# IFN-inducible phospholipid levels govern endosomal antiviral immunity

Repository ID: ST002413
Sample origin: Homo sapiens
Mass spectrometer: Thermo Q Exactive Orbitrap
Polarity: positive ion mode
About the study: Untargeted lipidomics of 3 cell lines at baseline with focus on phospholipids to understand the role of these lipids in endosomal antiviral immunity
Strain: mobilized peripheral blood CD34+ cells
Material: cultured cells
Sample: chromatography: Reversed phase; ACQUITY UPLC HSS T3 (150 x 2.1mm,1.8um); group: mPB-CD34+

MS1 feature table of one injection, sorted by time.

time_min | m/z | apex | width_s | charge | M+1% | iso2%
7.32 | 260.0808 | 8.3e3 | 18 | - | - | -
7.32 | 141.0917 | 8.1e3 | 5 | - | - | -
7.32 | 155.1009 | 7.6e3 | 6 | - | - | -
7.32 | 855.5854 | 7.2e3 | 22 | - | - | -
7.32 | 244.1909 | 6.4e3 | 13 | - | - | -
7.32 | 153.0910 | 5.4e3 | 5 | - | - | -
7.34 | 292.8760 | 6.6e3 | 11 | - | - | -
7.35 | 703.5076 | 4.5e4 | 5 | 2 | 48 | -
7.35 | 141.1329 | 2.1e4 | 20 | - | - | -
7.35 | 347.3158 | 1.4e4 | 5 | - | - | -
7.35 | 349.2377 | 1.2e4 | 15 | - | - | -
7.35 | 249.2643 | 1.0e4 | 37 | - | - | -
7.35 | 369.2405 | 1.0e4 | 4 | - | - | -
7.35 | 196.1810 | 8.8e3 | 110 | - | - | -
7.35 | 273.1671 | 8.1e3 | 38 | - | - | -
7.35 | 466.9108 | 7.6e3 | 10 | - | - | -
7.35 | 295.2632 | 6.3e3 | 7 | - | - | -
7.37 | 353.2663 | 7.4e4 | 7 | 1 | 13 | -
7.37 | 313.2737 | 2.5e4 | 20 | - | - | -
7.37 | 331.2845 | 1.4e4 | 6 | - | - | -
7.38 | 282.2792 | 2.1e4 | 7 | - | - | -
7.38 | 744.5834 | 2.0e4 | 4 | - | - | -
7.38 | 257.2670 | 9.1e3 | 53 | - | - | -
7.38 | 195.0879 | 6.5e3 | 11 | - | - | -
7.38 | 156.0421 | 5.7e3 | 6 | - | - | -
7.40 | 681.4945 | 4.0e4 | 4 | 2 | 79 | -
7.40 | 155.2082 | 8.2e3 | 57 | - | - | -
7.41 | 510.4369 | 6.8e4 | 5 | 1 | 33 | -
7.41 | 155.1480 | 2.7e4 | 49 | - | - | -
7.41 | 150.1278 | 9.6e3 | 91 | - | - | -
7.43 | 223.1692 | 8.1e3 | 63 | - | - | -
7.43 | 221.2336 | 7.1e3 | 27 | - | - | -
7.44 | 659.4815 | 4.9e4 | 5 | 2 | 67 | -
7.44 | 141.1329 | 2.1e4 | 9 | - | - | -
7.44 | 385.3786 | 1.6e4 | 8 | - | - | -
7.46 | 430.3892 | 6.9e4 | 8 | 1 | 28 | -
7.46 | 700.5566 | 1.6e4 | 5 | - | - | -
7.46 | 167.0341 | 8.1e3 | 14 | - | - | -
7.46 | 186.1854 | 6.7e3 | 14 | - | - | -
7.47 | 132.1334 | 3.2e4 | 22 | - | - | -
